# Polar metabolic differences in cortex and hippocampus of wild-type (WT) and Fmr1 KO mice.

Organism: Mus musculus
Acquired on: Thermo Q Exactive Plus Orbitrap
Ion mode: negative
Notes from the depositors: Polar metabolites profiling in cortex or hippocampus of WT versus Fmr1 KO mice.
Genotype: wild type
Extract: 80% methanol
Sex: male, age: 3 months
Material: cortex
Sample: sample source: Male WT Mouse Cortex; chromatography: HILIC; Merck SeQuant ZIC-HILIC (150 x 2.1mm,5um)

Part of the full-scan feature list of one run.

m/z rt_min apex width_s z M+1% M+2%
144.056 10.47 1.1e5 6 - - -
146.071 10.47 1.0e5 6 - - -
160.051 10.47 1.0e5 6 - - -
123.055 10.47 1.0e5 7 - - -
81.044 10.47 9.9e4 13 - - -
110.035 10.47 9.8e4 6 - - -
177.077 10.47 9.2e4 7 - - -
201.077 10.47 8.9e4 6 - - -
202.073 10.47 8.8e4 6 - - -
95.024 10.47 8.6e4 6 - - -
124.039 10.47 6.3e4 22 - - -
198.078 10.47 6.0e4 16 - - -
151.050 10.47 5.6e4 6 - - -
86.023 10.47 5.5e4 26 - - -
318.094 10.47 5.5e4 24 - - -
423.042 10.47 5.3e4 23 - - -
230.104 10.47 4.7e4 5 - - -
110.023 10.47 4.1e4 11 - - -
154.061 10.47 4.0e4 55 - - -
226.073 10.47 3.9e4 4 - - -
513.022 10.47 8.8e4 17 - - -
402.011 10.49 3.6e5 19 1 14 -
394.924 10.49 6.0e4 15 - - -
254.991 10.52 2.5e5 23 1 10 -
535.116 10.52 9.0e4 13 1 24 -
257.078 10.52 6.9e4 16 - - -
105.018 10.52 6.2e4 30 - - -
461.082 10.52 4.5e4 12 - - -
184.976 10.52 4.0e4 6 - - -
108.038 10.52 3.8e4 12 - - -
519.052 10.52 3.6e5 22 1 14 -
545.103 10.52 2.4e5 13 1 23 7
288.959 10.55 4.5e4 14 - - -
131.035 10.57 1.1e5 9 - - -
378.981 10.57 6.6e4 20 - - -
153.091 10.57 5.1e4 51 - - -
297.070 10.57 5.0e4 12 - - -
132.867 10.57 4.3e4 29 - - -
475.061 10.57 1.6e5 14 - - -
665.069 10.57 1.0e5 22 - - -
